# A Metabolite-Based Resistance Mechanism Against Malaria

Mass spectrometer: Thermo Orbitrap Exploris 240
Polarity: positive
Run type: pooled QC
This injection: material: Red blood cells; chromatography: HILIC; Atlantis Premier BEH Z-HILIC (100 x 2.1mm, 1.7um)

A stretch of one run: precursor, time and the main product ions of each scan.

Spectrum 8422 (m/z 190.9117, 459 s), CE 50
52.2985 (rel. 1.00), 59.2704 (rel. 0.99), 59.7042 (rel. 0.93), 81.0742 (rel. 0.97), 114.3513 (rel. 0.89), 134.0755 (rel. 0.98), 182.6350 (rel. 0.94)

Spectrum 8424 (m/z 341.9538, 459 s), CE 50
68.0693 (rel. 0.88), 150.1149 (rel. 1.00), 175.1688 (rel. 1.00), 216.9261 (rel. 0.85)

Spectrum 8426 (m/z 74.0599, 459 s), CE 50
46.0651 (rel. 1.00), 74.0601 (rel. 0.16)

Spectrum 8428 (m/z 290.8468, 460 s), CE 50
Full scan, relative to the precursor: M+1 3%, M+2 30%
122.9244 (rel. 1.00)

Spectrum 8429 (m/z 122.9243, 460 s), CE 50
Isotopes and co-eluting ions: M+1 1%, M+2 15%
76.0944 (rel. 0.24), 80.0496 (rel. 0.22), 93.9115 (rel. 0.20), 122.9242 (rel. 1.00)

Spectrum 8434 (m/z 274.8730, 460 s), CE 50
115.1024 (rel. 0.29), 122.9249 (rel. 1.00), 127.5496 (rel. 0.21), 265.4054 (rel. 0.21)

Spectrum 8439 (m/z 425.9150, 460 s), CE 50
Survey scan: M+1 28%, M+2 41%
103.9992 (rel. 0.74), 142.1522 (rel. 0.78), 251.2110 (rel. 0.83), 257.9940 (rel. 1.00)

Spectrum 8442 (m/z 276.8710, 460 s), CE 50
56.8629 (rel. 0.73), 116.3741 (rel. 0.83), 121.5822 (rel. 1.00), 153.0015 (rel. 0.89), 227.7829 (rel. 0.78), 240.5103 (rel. 0.76), 273.3339 (rel. 0.87)

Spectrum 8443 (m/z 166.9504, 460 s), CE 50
45.2258 (rel. 0.88), 50.4644 (rel. 1.00), 54.3079 (rel. 0.92), 55.6280 (rel. 0.94), 58.6781 (rel. 0.92)

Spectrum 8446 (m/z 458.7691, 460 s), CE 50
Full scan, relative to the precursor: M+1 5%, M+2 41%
122.9244 (rel. 1.00), 206.8858 (rel. 0.18)

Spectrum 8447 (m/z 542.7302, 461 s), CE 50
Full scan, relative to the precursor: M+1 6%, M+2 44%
122.9244 (rel. 1.00), 206.8857 (rel. 0.39)

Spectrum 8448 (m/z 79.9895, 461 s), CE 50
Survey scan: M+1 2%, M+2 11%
45.2216 (rel. 0.81), 57.1476 (rel. 0.84), 63.5131 (rel. 1.00), 69.0674 (rel. 0.83)

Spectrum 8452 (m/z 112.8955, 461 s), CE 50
70.0652 (rel. 0.89), 96.0809 (rel. 1.00), 112.8959 (rel. 0.71)

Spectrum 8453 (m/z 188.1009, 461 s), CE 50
56.9046 (rel. 0.37), 97.0746 (rel. 0.76), 125.0689 (rel. 0.53), 129.0641 (rel. 0.97), 142.0963 (rel. 1.00), 171.0741 (rel. 0.41)

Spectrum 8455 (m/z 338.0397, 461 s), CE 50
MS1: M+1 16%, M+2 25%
51.5062 (rel. 0.78), 62.2127 (rel. 0.77), 62.2720 (rel. 0.75), 63.7986 (rel. 0.77), 104.5592 (rel. 0.70), 225.8313 (rel. 0.74), 235.2742 (rel. 0.74), 265.2025 (rel. 1.00)

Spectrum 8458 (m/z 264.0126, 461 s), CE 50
81.1017 (rel. 0.91), 182.7868 (rel. 0.97), 213.1335 (rel. 1.00), 238.1167 (rel. 0.98)

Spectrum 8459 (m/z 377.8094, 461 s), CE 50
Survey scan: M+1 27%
59.9599 (rel. 0.78), 62.9927 (rel. 0.90), 91.3519 (rel. 0.89), 115.3828 (rel. 1.00), 140.6487 (rel. 0.86), 219.8981 (rel. 0.83), 228.4157 (rel. 0.89)

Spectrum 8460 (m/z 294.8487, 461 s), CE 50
75.4912 (rel. 0.09), 84.4155 (rel. 0.08), 101.4959 (rel. 0.09), 122.9244 (rel. 0.30), 124.9225 (rel. 1.00), 126.9214 (rel. 0.27)

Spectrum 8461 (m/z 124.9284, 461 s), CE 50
40.9612 (rel. 1.00)

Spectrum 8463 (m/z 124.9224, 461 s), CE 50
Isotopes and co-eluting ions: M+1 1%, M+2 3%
40.9612 (rel. 1.00), 124.9228 (rel. 0.04)

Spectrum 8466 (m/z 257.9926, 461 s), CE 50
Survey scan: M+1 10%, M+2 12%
84.0131 (rel. 1.00), 98.8779 (rel. 1.00), 166.2141 (rel. 0.93), 189.8735 (rel. 0.95)

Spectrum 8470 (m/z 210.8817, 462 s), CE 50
47.4176 (rel. 0.72), 70.0542 (rel. 0.85), 124.9229 (rel. 1.00), 144.7004 (rel. 0.73), 196.8135 (rel. 0.85)

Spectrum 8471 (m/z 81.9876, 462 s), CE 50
40.9612 (rel. 1.00), 46.4863 (rel. 0.08), 49.2291 (rel. 0.08), 67.6377 (rel. 0.08), 70.2326 (rel. 0.09)

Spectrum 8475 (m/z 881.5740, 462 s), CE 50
117.9893 (rel. 0.20), 122.9239 (rel. 1.00), 124.9230 (rel. 0.22), 206.8856 (rel. 0.28), 216.9917 (rel. 0.20), 268.0092 (rel. 0.19), 290.8472 (rel. 0.24), 642.5917 (rel. 0.22)

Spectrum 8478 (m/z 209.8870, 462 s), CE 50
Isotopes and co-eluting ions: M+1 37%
52.5824 (rel. 0.85), 61.2051 (rel. 0.90), 71.5309 (rel. 0.85), 77.8999 (rel. 0.81), 107.5417 (rel. 1.00)

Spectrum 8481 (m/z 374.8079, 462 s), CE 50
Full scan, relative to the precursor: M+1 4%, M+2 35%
122.9245 (rel. 1.00), 206.8865 (rel. 0.14)

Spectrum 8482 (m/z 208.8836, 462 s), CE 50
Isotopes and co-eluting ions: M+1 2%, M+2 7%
50.1388 (rel. 0.05), 50.5217 (rel. 0.05), 79.3141 (rel. 0.05), 116.6991 (rel. 0.06), 122.9244 (rel. 0.47), 124.9224 (rel. 1.00)

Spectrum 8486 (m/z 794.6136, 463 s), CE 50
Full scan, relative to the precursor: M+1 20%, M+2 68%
122.9244 (rel. 1.00), 206.8858 (rel. 0.60), 290.8465 (rel. 0.27)

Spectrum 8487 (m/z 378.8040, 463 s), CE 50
57.7492 (rel. 0.89), 77.2471 (rel. 0.79), 100.5672 (rel. 0.99), 153.1446 (rel. 0.78), 188.2548 (rel. 1.00), 228.4197 (rel. 1.00)

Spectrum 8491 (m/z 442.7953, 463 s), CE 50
66.8784 (rel. 0.57), 80.7034 (rel. 0.56), 88.3726 (rel. 0.52), 122.9248 (rel. 1.00), 133.7351 (rel. 0.55), 208.8171 (rel. 0.49)

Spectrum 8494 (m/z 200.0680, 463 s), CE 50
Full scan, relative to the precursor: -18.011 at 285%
58.8818 (rel. 0.84), 61.6289 (rel. 0.95), 64.9307 (rel. 0.82), 79.3590 (rel. 1.00), 79.7441 (rel. 0.99)

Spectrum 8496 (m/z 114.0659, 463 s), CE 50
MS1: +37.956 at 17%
44.0494 (rel. 1.00), 114.0664 (rel. 0.94)

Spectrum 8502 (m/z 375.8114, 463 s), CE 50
122.9248 (rel. 1.00)

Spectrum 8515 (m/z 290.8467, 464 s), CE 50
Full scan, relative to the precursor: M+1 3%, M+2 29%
122.9244 (rel. 1.00)

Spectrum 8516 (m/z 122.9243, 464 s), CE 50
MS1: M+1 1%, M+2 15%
46.8805 (rel. 0.14), 93.2023 (rel. 0.16), 112.3966 (rel. 0.15), 122.9241 (rel. 1.00)

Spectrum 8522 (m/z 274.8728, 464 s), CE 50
54.0480 (rel. 0.30), 122.9249 (rel. 1.00), 208.0866 (rel. 0.30), 209.1636 (rel. 0.39)

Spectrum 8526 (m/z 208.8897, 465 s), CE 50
50.4543 (rel. 0.06), 53.3243 (rel. 0.06), 57.1241 (rel. 0.05), 60.8086 (rel. 0.06), 62.7597 (rel. 0.06), 80.5727 (rel. 0.06), 102.5732 (rel. 0.05), 119.7422 (rel. 0.05), 122.9243 (rel. 0.57), 124.9224 (rel. 1.00)

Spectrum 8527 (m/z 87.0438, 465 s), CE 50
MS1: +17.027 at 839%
42.0338 (rel. 0.18), 43.0177 (rel. 0.42), 45.0335 (rel. 0.49), 70.0654 (rel. 0.19), 87.0440 (rel. 1.00)

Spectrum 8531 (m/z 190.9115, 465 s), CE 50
73.3124 (rel. 1.00), 92.6716 (rel. 1.00)

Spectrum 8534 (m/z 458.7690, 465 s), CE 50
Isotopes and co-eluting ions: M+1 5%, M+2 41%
122.9244 (rel. 1.00), 206.8857 (rel. 0.23)

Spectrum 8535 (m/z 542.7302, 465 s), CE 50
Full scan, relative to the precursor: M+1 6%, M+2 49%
122.9244 (rel. 1.00), 206.8857 (rel. 0.39)

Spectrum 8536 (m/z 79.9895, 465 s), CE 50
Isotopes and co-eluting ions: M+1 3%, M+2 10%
40.7613 (rel. 0.77), 42.7216 (rel. 0.82), 44.1191 (rel. 0.77), 52.8204 (rel. 1.00)

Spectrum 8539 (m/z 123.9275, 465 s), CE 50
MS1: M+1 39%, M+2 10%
40.9613 (rel. 1.00), 59.9293 (rel. 0.95)

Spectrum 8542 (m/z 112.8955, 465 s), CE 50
53.9209 (rel. 0.30), 68.0221 (rel. 0.39), 70.0651 (rel. 0.83), 96.0811 (rel. 1.00), 112.8958 (rel. 0.99)

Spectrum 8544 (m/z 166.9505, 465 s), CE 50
48.0381 (rel. 1.00), 54.7770 (rel. 0.98)

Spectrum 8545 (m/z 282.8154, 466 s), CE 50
75.1234 (rel. 0.51), 114.8928 (rel. 1.00), 154.5411 (rel. 0.60)

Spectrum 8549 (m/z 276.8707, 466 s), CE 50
59.2607 (rel. 0.90), 65.7140 (rel. 0.86), 73.7552 (rel. 0.86), 101.3667 (rel. 0.96), 106.5797 (rel. 0.80), 187.8414 (rel. 1.00), 199.9693 (rel. 0.86)

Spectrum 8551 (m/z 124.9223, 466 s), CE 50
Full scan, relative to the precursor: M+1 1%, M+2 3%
40.9612 (rel. 1.00), 124.9229 (rel. 0.04)

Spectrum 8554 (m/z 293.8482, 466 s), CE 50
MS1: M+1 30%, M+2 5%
53.5072 (rel. 0.65), 55.8420 (rel. 0.59), 74.0028 (rel. 0.59), 124.9237 (rel. 1.00)

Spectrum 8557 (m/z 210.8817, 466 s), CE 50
94.9488 (rel. 0.77), 115.4007 (rel. 0.81), 119.1564 (rel. 1.00), 193.4652 (rel. 0.82), 198.8435 (rel. 0.73)

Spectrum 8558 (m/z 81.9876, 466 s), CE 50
40.9612 (rel. 1.00), 50.4522 (rel. 0.08), 62.2541 (rel. 0.10)

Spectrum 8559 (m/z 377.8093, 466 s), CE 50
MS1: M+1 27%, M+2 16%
81.7081 (rel. 0.94), 83.5671 (rel. 0.87), 83.6590 (rel. 0.81), 95.0465 (rel. 0.84), 121.6296 (rel. 0.80), 127.3718 (rel. 1.00), 141.5849 (rel. 0.94), 152.2838 (rel. 0.85), 217.8885 (rel. 0.84), 364.2737 (rel. 0.92)

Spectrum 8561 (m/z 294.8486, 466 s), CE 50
83.0969 (rel. 0.16), 122.9254 (rel. 0.34), 124.9221 (rel. 1.00), 126.9205 (rel. 0.46), 151.9354 (rel. 0.17)

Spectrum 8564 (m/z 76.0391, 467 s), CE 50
73.6252 (rel. 1.00)

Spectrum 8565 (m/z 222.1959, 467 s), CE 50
56.2466 (rel. 0.89), 57.5726 (rel. 0.77), 101.3819 (rel. 0.85), 187.1617 (rel. 1.00)

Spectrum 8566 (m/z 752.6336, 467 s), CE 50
83.3998 (rel. 1.00), 188.0279 (rel. 0.92)

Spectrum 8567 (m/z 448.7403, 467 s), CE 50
68.0221 (rel. 0.95), 112.8962 (rel. 1.00), 133.0837 (rel. 0.91), 142.8772 (rel. 0.89)

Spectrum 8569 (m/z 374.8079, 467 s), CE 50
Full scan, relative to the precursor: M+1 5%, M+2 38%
50.6688 (rel. 0.07), 122.9244 (rel. 1.00), 206.8852 (rel. 0.10), 228.4193 (rel. 0.07), 242.4079 (rel. 0.08)

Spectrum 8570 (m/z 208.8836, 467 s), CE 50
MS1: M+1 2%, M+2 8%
63.0130 (rel. 0.13), 115.0311 (rel. 0.12), 122.9249 (rel. 0.38), 124.9223 (rel. 1.00), 147.1718 (rel. 0.11), 204.0986 (rel. 0.12)

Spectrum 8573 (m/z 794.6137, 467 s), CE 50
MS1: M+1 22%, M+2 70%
92.1166 (rel. 0.04), 122.9244 (rel. 1.00), 206.8857 (rel. 0.62), 208.1841 (rel. 0.04), 290.8474 (rel. 0.25), 303.3777 (rel. 0.05), 711.1333 (rel. 0.05)
